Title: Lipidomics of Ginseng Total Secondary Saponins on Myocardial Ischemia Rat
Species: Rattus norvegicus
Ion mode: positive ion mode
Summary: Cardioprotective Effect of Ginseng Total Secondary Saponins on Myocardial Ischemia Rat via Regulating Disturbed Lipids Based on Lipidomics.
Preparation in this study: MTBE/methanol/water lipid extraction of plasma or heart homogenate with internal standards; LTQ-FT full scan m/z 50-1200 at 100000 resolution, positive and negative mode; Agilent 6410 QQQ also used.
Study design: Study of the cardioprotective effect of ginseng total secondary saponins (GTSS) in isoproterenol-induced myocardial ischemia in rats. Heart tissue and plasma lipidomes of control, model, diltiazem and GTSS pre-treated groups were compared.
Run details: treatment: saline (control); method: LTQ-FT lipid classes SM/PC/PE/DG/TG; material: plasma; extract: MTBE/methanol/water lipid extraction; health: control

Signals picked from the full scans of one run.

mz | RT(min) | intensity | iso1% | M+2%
819.517 | 11.05 | 2.2e4 | 42 | -
401.771 | 11.05 | 6.9e3 | - | -
803.543 | 11.06 | 3.4e5 | 48 | 14
413.266 | 11.06 | 1.3e5 | 23 | -
798.588 | 11.06 | 6.6e4 | 56 | 18
429.240 | 11.06 | 6.5e4 | 18 | -
454.293 | 11.06 | 5.2e4 | 32 | -
640.536 | 11.06 | 1.6e4 | - | -
566.455 | 11.08 | 7.3e3 | - | -
728.618 | 11.08 | 4.1e3 | - | -
675.676 | 11.10 | 8.1e4 | 56 | -
596.510 | 11.10 | 9.3e3 | - | -
640.441 | 11.13 | 1.3e4 | - | -
594.449 | 11.13 | 1.1e4 | - | -
425.215 | 11.21 | 1.1e4 | - | -
815.491 | 11.23 | 5.1e3 | - | -
835.521 | 11.32 | 9.1e3 | - | -
817.558 | 11.32 | 4.5e3 | - | -
814.577 | 11.33 | 1.3e4 | 51 | -
598.431 | 11.35 | 4.4e4 | 33 | -
702.497 | 11.35 | 1.6e4 | - | -
588.410 | 11.37 | 6.7e3 | 32 | -
541.355 | 11.40 | 1.5e4 | - | -
473.318 | 11.40 | 1.2e4 | - | -
624.447 | 11.40 | 4.6e3 | - | -
885.576 | 11.40 | 4.2e3 | - | -
608.465 | 11.44 | 4.1e4 | 36 | -
634.480 | 11.49 | 8.1e3 | - | -
815.491 | 11.56 | 5.3e3 | - | -
831.575 | 11.56 | 4.7e3 | 58 | -
801.552 | 11.61 | 4.4e4 | 53 | -
419.315 | 11.61 | 4.3e3 | - | -
828.554 | 11.72 | 7.0e4 | 56 | -
717.553 | 11.72 | 2.3e4 | 56 | -
675.543 | 11.74 | 4.0e5 | 37 | 7
810.627 | 11.74 | 5.9e3 | - | -
697.524 | 11.76 | 1.7e4 | - | -
701.493 | 11.77 | 7.7e4 | 31 | -
814.577 | 11.77 | 6.7e4 | 45 | -
754.538 | 11.77 | 2.4e4 | - | -
775.575 | 11.79 | 1.9e5 | 44 | -
701.558 | 11.80 | 1.9e6 | 41 | 9
723.541 | 11.80 | 1.1e5 | - | -
778.538 | 11.80 | 1.1e5 | 50 | -
780.554 | 11.82 | 1.9e5 | 57 | -
792.596 | 11.82 | 4.6e4 | - | -
680.514 | 11.82 | 2.0e4 | - | -
854.569 | 11.86 | 2.6e5 | 54 | 13
804.554 | 11.86 | 1.6e5 | 54 | -
777.589 | 11.89 | 1.1e4 | - | -
754.538 | 11.93 | 1.3e5 | 46 | -
727.575 | 11.93 | 1.5e4 | - | -
730.538 | 11.97 | 2.3e5 | 42 | -
689.559 | 11.97 | 6.2e4 | 47 | -
830.569 | 11.99 | 9.5e5 | 52 | 15
679.511 | 11.99 | 6.1e4 | 33 | -
792.553 | 11.99 | 5.4e4 | - | -
415.284 | 11.99 | 1.9e4 | - | -
780.553 | 12.00 | 4.6e5 | 51 | 10
756.553 | 12.03 | 7.1e5 | 47 | 11
876.559 | 12.06 | 2.5e5 | 48 | -
782.569 | 12.09 | 9.6e5 | 45 | 10
793.600 | 12.09 | 2.1e4 | - | -
783.546 | 12.09 | 1.3e4 | - | -
768.554 | 12.12 | 1.8e5 | 46 | -
828.551 | 12.12 | 5.6e4 | - | -
806.568 | 12.15 | 3.4e6 | 47 | 13
744.553 | 12.15 | 9.9e4 | 48 | -
403.284 | 12.15 | 9.6e4 | 40 | -
703.574 | 12.20 | 2.0e6 | 41 | 9
832.585 | 12.21 | 3.3e5 | 60 | 15
706.538 | 12.23 | 6.0e4 | - | -
729.590 | 12.25 | 7.5e4 | 49 | -
732.553 | 12.26 | 1.8e5 | 45 | -
782.568 | 12.31 | 4.2e6 | 45 | 10
808.585 | 12.34 | 8.3e5 | 48 | 13
758.568 | 12.35 | 7.8e6 | 39 | 10
780.552 | 12.35 | 3.5e4 | - | -
759.528 | 12.35 | 3.4e4 | - | -
784.584 | 12.41 | 1.2e6 | 48 | 16
904.591 | 12.41 | 3.4e5 | 44 | -
887.564 | 12.41 | 7.2e4 | 51 | -
792.595 | 12.41 | 2.8e4 | - | -
796.585 | 12.46 | 2.4e5 | 52 | -
766.574 | 12.46 | 9.7e4 | - | -
679.512 | 12.46 | 4.1e4 | - | -
746.569 | 12.47 | 4.1e4 | - | -
768.590 | 12.50 | 1.8e5 | 53 | -
834.600 | 12.52 | 2.7e6 | 49 | 14
772.585 | 12.52 | 2.2e5 | 42 | -
417.300 | 12.52 | 7.9e4 | 38 | -
856.583 | 12.52 | 4.2e4 | - | -
794.605 | 12.53 | 1.4e5 | 47 | -
682.540 | 12.55 | 5.7e4 | - | -
744.590 | 12.55 | 5.5e4 | - | -
906.607 | 12.55 | 4.9e4 | 43 | -
734.569 | 12.58 | 6.6e5 | 45 | -
731.606 | 12.58 | 2.1e5 | 44 | -
836.617 | 12.59 | 3.5e5 | 56 | -
760.585 | 12.61 | 1.0e6 | 45 | 11
810.660 | 12.62 | 4.0e4 | - | -
810.600 | 12.65 | 5.2e6 | 48 | 11
405.300 | 12.65 | 1.4e5 | 38 | -
786.600 | 12.71 | 3.9e6 | 45 | 12
808.582 | 12.71 | 5.3e4 | - | -
836.616 | 12.74 | 1.8e5 | 56 | -
768.554 | 12.74 | 5.7e4 | - | -
812.616 | 12.77 | 1.1e6 | 53 | 13
824.616 | 12.77 | 1.5e5 | 53 | -
634.540 | 12.77 | 2.6e4 | - | -
720.590 | 12.79 | 7.3e4 | 56 | -
794.606 | 12.79 | 4.3e4 | - | -
744.553 | 12.79 | 2.2e4 | - | -
822.635 | 12.79 | 1.6e4 | - | -
774.600 | 12.82 | 5.8e4 | - | -
815.625 | 12.82 | 2.1e4 | - | -
813.587 | 12.82 | 1.6e4 | - | -
797.654 | 12.82 | 1.5e4 | - | -
838.632 | 12.83 | 2.5e5 | 50 | 14
800.616 | 12.83 | 2.0e5 | 50 | -
746.605 | 12.83 | 1.8e5 | 41 | -
797.625 | 12.83 | 4.6e4 | - | -
758.569 | 12.83 | 3.1e4 | 48 | -
835.602 | 12.83 | 2.3e4 | - | -
752.559 | 12.89 | 4.6e4 | - | -
772.621 | 12.89 | 2.4e4 | - | -
762.600 | 12.91 | 5.0e5 | 45 | 11
784.583 | 12.91 | 2.0e4 | - | -
788.615 | 12.96 | 1.4e6 | 44 | 10
759.637 | 12.96 | 8.7e4 | 57 | -
814.632 | 12.97 | 2.4e5 | 53 | 14
811.668 | 12.99 | 8.9e5 | 48 | 13
405.834 | 12.99 | 2.5e4 | - | -
785.653 | 13.00 | 2.2e5 | 49 | 9
840.648 | 13.00 | 2.6e4 | - | -
833.650 | 13.02 | 4.0e4 | 47 | -
610.541 | 13.02 | 1.7e4 | - | -
783.572 | 13.02 | 1.5e4 | - | -
812.599 | 13.02 | 7.1e3 | - | -
636.556 | 13.03 | 5.5e4 | 41 | -
776.615 | 13.05 | 2.0e4 | - | -
802.632 | 13.09 | 3.2e4 | 41 | -
780.590 | 13.09 | 1.9e4 | - | -
638.572 | 13.11 | 5.4e4 | 37 | -
701.494 | 13.11 | 2.1e4 | - | -
814.577 | 13.11 | 2.0e4 | 43 | -
643.525 | 13.11 | 1.4e4 | - | -
773.653 | 13.13 | 3.2e4 | - | -
764.574 | 13.14 | 3.4e4 | - | -
875.568 | 13.14 | 1.8e4 | - | -
680.479 | 13.16 | 3.1e5 | 43 | 11
663.453 | 13.16 | 2.1e5 | 51 | 8
799.668 | 13.16 | 1.6e5 | 53 | 12
723.511 | 13.16 | 3.6e4 | 53 | -
721.506 | 13.16 | 3.3e4 | - | -
765.576 | 13.16 | 2.8e4 | - | -
685.435 | 13.17 | 2.0e4 | - | -
874.565 | 13.19 | 2.8e4 | - | -
731.491 | 13.20 | 1.1e5 | 51 | -
736.542 | 13.20 | 1.8e4 | - | -
790.632 | 13.23 | 9.2e4 | 61 | 12
816.647 | 13.23 | 4.7e4 | - | -
406.846 | 13.26 | 1.3e4 | - | -
813.683 | 13.29 | 3.2e6 | 48 | 11
787.669 | 13.29 | 8.0e5 | 44 | 12
835.666 | 13.29 | 9.3e4 | 68 | -
406.842 | 13.29 | 9.1e4 | 45 | -
809.651 | 13.29 | 3.0e4 | - | -
851.640 | 13.29 | 2.3e4 | - | -
842.663 | 13.31 | 3.4e4 | - | -
810.654 | 13.34 | 8.1e3 | - | -
809.622 | 13.39 | 1.7e4 | - | -
815.703 | 13.40 | 2.7e4 | 65 | -
905.680 | 13.40 | 8.5e3 | - | -
834.601 | 13.42 | 7.5e3 | - | -
696.538 | 13.43 | 1.0e4 | - | -
810.625 | 13.43 | 8.2e3 | - | -
783.573 | 13.45 | 8.8e3 | - | -
400.849 | 13.46 | 4.9e3 | - | -
801.684 | 13.48 | 1.2e6 | 50 | 13
827.700 | 13.48 | 1.1e5 | 49 | 13
400.842 | 13.48 | 3.0e4 | 49 | -
856.679 | 13.48 | 1.7e4 | - | -
760.586 | 13.48 | 9.6e3 | - | -
823.666 | 13.49 | 6.7e4 | 46 | -
620.561 | 13.53 | 4.8e4 | 45 | -
814.577 | 13.53 | 2.3e4 | - | -
830.708 | 13.53 | 1.0e4 | - | -
794.602 | 13.53 | 7.7e3 | - | -
894.694 | 13.54 | 1.7e4 | - | -
798.682 | 13.54 | 1.3e4 | - | -
701.493 | 13.56 | 3.2e4 | 46 | -
844.677 | 13.56 | 5.3e3 | - | -
566.427 | 13.57 | 1.4e4 | - | -
777.418 | 13.59 | 2.0e4 | - | -
647.459 | 13.63 | 5.4e4 | 45 | -
870.694 | 13.63 | 2.4e4 | - | -
815.698 | 13.65 | 2.6e6 | 46 | 12
841.716 | 13.65 | 5.5e4 | 38 | -
408.351 | 13.65 | 2.9e4 | - | -
853.655 | 13.65 | 2.0e4 | - | -
837.682 | 13.67 | 1.4e5 | 45 | 14
815.457 | 13.67 | 7.3e3 | 95 | -
648.629 | 13.71 | 3.6e4 | 40 | -
905.680 | 13.71 | 1.4e4 | - | -
812.697 | 13.73 | 3.4e4 | 52 | -
630.619 | 13.73 | 1.0e4 | - | -
794.601 | 13.73 | 9.8e3 | - | -
810.625 | 13.73 | 7.3e3 | - | -
778.421 | 13.77 | 8.5e3 | - | -
596.561 | 13.81 | 1.4e4 | - | -
696.538 | 13.81 | 1.1e4 | - | -
964.740 | 13.81 | 1.0e4 | - | -
829.716 | 13.82 | 2.4e5 | 53 | 15
622.577 | 13.82 | 1.1e5 | 41 | 11
643.506 | 13.82 | 2.7e4 | - | -
851.697 | 13.82 | 2.4e4 | 72 | -
627.532 | 13.84 | 2.2e4 | - | -
668.654 | 13.85 | 1.1e4 | - | -
636.629 | 13.87 | 5.8e4 | 38 | -
679.491 | 13.87 | 4.5e3 | - | -
990.755 | 13.90 | 1.5e4 | - | -
940.739 | 13.95 | 1.9e5 | 61 | 18
945.695 | 13.95 | 1.9e4 | - | -
961.669 | 13.95 | 1.1e4 | - | -
787.604 | 13.99 | 6.5e3 | - | -
971.711 | 14.01 | 2.3e4 | 62 | -
967.714 | 14.01 | 8.3e3 | - | -
834.602 | 14.01 | 6.2e3 | - | -
966.755 | 14.03 | 3.1e5 | 68 | 22
1017.768 | 14.03 | 1.8e4 | - | -
987.684 | 14.04 | 1.9e4 | 81 | -
927.661 | 14.04 | 5.6e3 | - | -
843.732 | 14.06 | 2.8e4 | 51 | -
812.655 | 14.06 | 2.5e4 | 76 | -
759.573 | 14.06 | 9.7e3 | - | -
650.644 | 14.07 | 1.9e5 | 47 | 9
632.634 | 14.07 | 8.0e4 | 41 | -
916.739 | 14.07 | 7.6e4 | 68 | -
672.626 | 14.07 | 2.6e4 | - | -
1014.704 | 14.10 | 1.1e4 | - | -
992.771 | 14.12 | 2.8e5 | 70 | 28
918.746 | 14.12 | 1.9e4 | - | -
997.726 | 14.12 | 1.7e4 | 75 | -
890.723 | 14.12 | 1.5e4 | - | -
806.570 | 14.14 | 7.0e3 | - | -
888.765 | 14.20 | 1.2e4 | - | -
947.710 | 14.21 | 2.8e4 | 58 | -
942.755 | 14.23 | 3.2e5 | 63 | 20
963.685 | 14.23 | 2.0e4 | - | -
646.650 | 14.23 | 9.7e3 | - | -
664.660 | 14.25 | 2.4e4 | 49 | -
759.574 | 14.25 | 5.6e3 | - | -
994.787 | 14.26 | 7.0e4 | 75 | -
964.901 | 14.28 | 4.0e4 | 57 | -
973.726 | 14.31 | 2.9e4 | 75 | -
840.708 | 14.31 | 1.4e4 | - | -
968.770 | 14.32 | 4.3e5 | 73 | 23
866.724 | 14.32 | 3.9e4 | 63 | -
989.700 | 14.32 | 2.4e4 | 82 | -
1019.783 | 14.34 | 1.8e4 | 82 | -
806.570 | 14.34 | 6.2e3 | - | -
897.695 | 14.35 | 1.1e4 | - | -
969.744 | 14.35 | 7.3e3 | - | -
918.755 | 14.37 | 5.0e5 | 62 | 21
892.739 | 14.37 | 1.8e5 | 62 | 18
923.711 | 14.37 | 3.8e4 | 51 | -
939.684 | 14.37 | 2.3e4 | 77 | -
533.527 | 14.37 | 1.2e4 | - | -
794.601 | 14.37 | 4.8e3 | - | -
459.377 | 14.39 | 8.5e3 | - | -
918.802 | 14.40 | 5.9e3 | - | -
994.786 | 14.45 | 1.0e5 | 70 | 37
965.700 | 14.46 | 2.5e4 | 76 | -
944.770 | 14.48 | 8.0e5 | 65 | 20
949.726 | 14.48 | 4.5e4 | 58 | -
842.724 | 14.48 | 3.6e4 | - | -
472.887 | 14.51 | 9.9e3 | - | -
688.602 | 14.52 | 4.6e4 | 51 | -
880.740 | 14.52 | 2.6e4 | - | -
703.500 | 14.55 | 1.2e4 | - | -
816.707 | 14.57 | 1.9e4 | - | -
996.803 | 14.59 | 4.2e4 | 74 | -
868.739 | 14.60 | 1.5e5 | 62 | 21
566.428 | 14.60 | 1.7e4 | - | -
714.618 | 14.62 | 1.4e5 | 54 | 13
702.497 | 14.62 | 5.8e4 | - | -
906.755 | 14.62 | 4.6e4 | 86 | -
886.749 | 14.63 | 3.4e4 | - | -
946.788 | 14.65 | 1.1e5 | 57 | 23
932.769 | 14.65 | 2.0e4 | - | -
681.518 | 14.66 | 1.2e4 | - | -
887.753 | 14.68 | 1.9e4 | - | -
970.786 | 14.69 | 1.6e5 | - | -
894.754 | 14.72 | 1.5e6 | 64 | 20
946.767 | 14.72 | 8.7e4 | - | -
899.710 | 14.72 | 5.9e4 | 56 | -
915.684 | 14.72 | 4.4e4 | 55 | -
447.377 | 14.72 | 3.0e4 | - | -
809.623 | 14.80 | 1.7e4 | - | -
792.596 | 14.81 | 8.2e4 | 53 | -
971.782 | 14.83 | 3.2e5 | 71 | 21
941.699 | 14.83 | 6.3e4 | 50 | -
818.724 | 14.83 | 4.1e4 | - | -
575.504 | 14.83 | 3.0e4 | - | -
920.769 | 14.84 | 3.3e6 | 63 | 21
460.385 | 14.84 | 9.4e4 | 42 | -
997.798 | 14.84 | 5.1e4 | - | -
921.615 | 14.84 | 1.7e4 | - | -
946.786 | 14.86 | 8.1e5 | 68 | 21
925.725 | 14.86 | 9.8e4 | 56 | -
921.674 | 14.86 | 1.7e4 | - | -
920.892 | 14.87 | 2.2e4 | - | -
920.684 | 14.87 | 2.1e4 | 88 | -
921.047 | 14.87 | 2.0e4 | - | -
921.841 | 14.87 | 1.3e4 | - | -
908.771 | 14.89 | 5.7e4 | - | -
920.817 | 14.89 | 3.1e4 | 62 | -
946.742 | 14.89 | 2.5e4 | - | -
870.755 | 14.90 | 1.2e6 | 67 | 18
844.739 | 14.90 | 2.2e5 | 60 | 26
896.770 | 14.92 | 8.6e5 | 56 | 15
680.515 | 14.92 | 6.7e4 | - | -
815.581 | 14.92 | 5.0e4 | - | -
814.578 | 15.02 | 1.2e5 | - | -
690.617 | 15.04 | 1.1e6 | 51 | 14
679.511 | 15.04 | 1.6e5 | - | -
701.493 | 15.04 | 1.6e5 | - | -
948.802 | 15.05 | 1.8e5 | 61 | 25
858.754 | 15.07 | 1.3e5 | 36 | -
896.770 | 15.12 | 2.3e6 | 63 | 21
901.726 | 15.12 | 8.3e4 | 56 | -
972.802 | 15.12 | 6.4e4 | - | -
917.699 | 15.12 | 4.5e4 | - | -
947.781 | 15.13 | 2.1e5 | 63 | -
448.385 | 15.13 | 4.9e4 | 65 | -
918.703 | 15.16 | 2.5e4 | - | -
896.842 | 15.16 | 1.6e4 | - | -
949.786 | 15.18 | 4.1e4 | - | -
704.634 | 15.21 | 7.5e4 | 42 | -
927.741 | 15.24 | 4.5e4 | 82 | -
922.745 | 15.24 | 3.2e4 | - | -
943.714 | 15.24 | 2.8e4 | - | -
793.600 | 15.25 | 2.8e4 | - | -
973.797 | 15.28 | 7.4e4 | 67 | -
667.620 | 15.28 | 5.6e4 | - | -
922.786 | 15.30 | 1.5e6 | 57 | 15
948.802 | 15.30 | 2.6e5 | 64 | 17
846.754 | 15.31 | 9.0e5 | 51 | -
666.618 | 15.31 | 2.0e5 | 42 | -
877.726 | 15.31 | 1.1e5 | - | -
820.739 | 15.31 | 9.5e4 | - | -
872.662 | 15.31 | 2.8e4 | - | -
872.770 | 15.34 | 5.7e6 | 59 | 18
925.792 | 15.34 | 7.7e4 | - | -
898.786 | 15.36 | 1.0e6 | 65 | 21
848.761 | 15.36 | 1.3e5 | - | -
436.385 | 15.36 | 1.3e5 | 48 | -
894.704 | 15.39 | 2.8e4 | - | -
793.600 | 15.40 | 4.3e4 | - | -
680.515 | 15.45 | 5.8e4 | - | -
702.497 | 15.45 | 5.7e4 | - | -
718.649 | 15.46 | 9.5e4 | - | -
923.792 | 15.49 | 2.5e4 | - | -
929.757 | 15.51 | 3.5e4 | 76 | -
925.763 | 15.51 | 1.4e4 | - | -
924.801 | 15.52 | 6.1e5 | 63 | 19
975.812 | 15.52 | 3.5e4 | 77 | -
950.818 | 15.54 | 1.2e5 | 64 | 20
462.401 | 15.54 | 1.5e4 | - | -
834.755 | 15.55 | 4.8e4 | 70 | -
860.770 | 15.60 | 1.5e5 | 56 | 17
886.786 | 15.60 | 1.0e5 | 71 | -
919.715 | 15.60 | 3.5e4 | 48 | -
921.773 | 15.60 | 1.5e4 | - | -
898.786 | 15.63 | 8.9e5 | 60 | 20
949.796 | 15.63 | 7.3e4 | - | -
903.742 | 15.63 | 4.3e4 | 74 | -
696.538 | 15.64 | 1.1e4 | - | -
897.773 | 15.70 | 1.5e4 | - | -
923.791 | 15.70 | 1.4e4 | - | -
895.714 | 15.81 | 4.6e4 | 53 | -
899.780 | 15.83 | 7.2e4 | - | -
927.821 | 15.83 | 5.3e4 | - | -
874.785 | 15.84 | 5.6e6 | 59 | 19
848.770 | 15.84 | 1.1e6 | 57 | 15
925.797 | 15.84 | 3.0e5 | 60 | -
437.393 | 15.84 | 1.4e5 | 50 | -
822.755 | 15.84 | 7.5e4 | - | -
793.600 | 15.84 | 4.4e4 | - | -
575.503 | 15.84 | 3.4e4 | - | -
875.816 | 15.84 | 3.1e4 | - | -
900.801 | 15.87 | 9.4e5 | 55 | 19
874.895 | 15.87 | 3.5e4 | - | -
951.812 | 15.89 | 4.4e4 | - | -
874.863 | 15.89 | 2.0e4 | - | -
901.764 | 15.90 | 4.3e4 | - | -
878.798 | 15.90 | 3.7e4 | - | -
879.741 | 15.93 | 1.0e5 | 54 | -
905.757 | 15.95 | 2.1e4 | - | -
